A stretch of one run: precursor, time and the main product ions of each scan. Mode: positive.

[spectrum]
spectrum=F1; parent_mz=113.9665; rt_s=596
108.960; 43,
100.946; 16,
90.951; 100,
89.949; 2,
87.009; 3

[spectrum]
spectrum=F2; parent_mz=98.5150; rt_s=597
96.985; 3,
96.114; 4,
96.011; 72,
95.016; 17,
90.951; 21,
88.953; 5,
87.007; 100

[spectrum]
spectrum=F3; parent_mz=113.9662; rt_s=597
113.965; 6,
108.961; 37,
100.944; 19,
100.007; 2,
92.952; 3,
91.954; 3,
91.006; 3,
90.950; 100

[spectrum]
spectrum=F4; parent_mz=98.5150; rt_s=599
96.011; 100,
90.951; 47,
88.953; 5,
87.007; 54,
86.977; 11,
84.005; 16,
75.001; 8

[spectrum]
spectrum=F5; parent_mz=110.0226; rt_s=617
110.020; 8,
105.017; 13,
104.021; 6,
99.014; 6,
96.012; 100,
95.013; 6,
90.948; 16,
90.934; 5,
87.117; 4,
87.006; 63,
86.009; 6,
84.036; 5

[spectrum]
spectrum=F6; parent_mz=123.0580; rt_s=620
123.058; 100,
117.964; 10,
113.959; 9,
109.034; 6,
105.965; 7,
100.950; 10,
99.007; 10,
96.044; 10,
90.951; 17,
80.051; 63,
78.038; 14

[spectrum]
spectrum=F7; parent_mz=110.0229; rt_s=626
106.017; 14,
105.017; 16,
104.023; 14,
99.950; 10,
96.058; 3,
96.012; 100,
90.952; 11,
87.006; 38,
86.010; 11

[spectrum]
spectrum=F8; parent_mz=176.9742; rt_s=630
171.021; 5,
153.965; 17,
146.963; 17,
139.960; 16,
136.930; 10,
135.947; 26,
131.973; 23,
128.949; 13,
126.969; 19,
125.964; 16,
125.004; 19,
122.021; 14,
117.939; 12,
113.969; 16,
107.956; 8,
90.952; 100,
86.020; 10,
84.960; 13

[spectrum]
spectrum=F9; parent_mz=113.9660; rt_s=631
113.965; 15,
108.962; 52,
108.014; 4,
100.946; 15,
91.950; 3,
90.950; 100

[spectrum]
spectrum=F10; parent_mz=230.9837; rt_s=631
219.178; 21,
199.932; 18,
189.961; 17,
164.978; 17,
162.969; 17,
161.963; 37,
154.973; 23,
149.947; 21,
146.961; 36,
136.957; 18,
135.948; 35,
134.971; 20,
134.947; 17,
132.988; 21,
131.976; 40,
128.954; 100,
120.969; 25,
118.943; 26,
114.973; 26,
113.973; 21,
106.965; 28,
100.970; 23

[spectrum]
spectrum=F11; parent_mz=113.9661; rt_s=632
113.967; 3,
108.962; 27,
100.947; 23,
90.950; 100

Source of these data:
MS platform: maXis
Run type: pooled QC
Data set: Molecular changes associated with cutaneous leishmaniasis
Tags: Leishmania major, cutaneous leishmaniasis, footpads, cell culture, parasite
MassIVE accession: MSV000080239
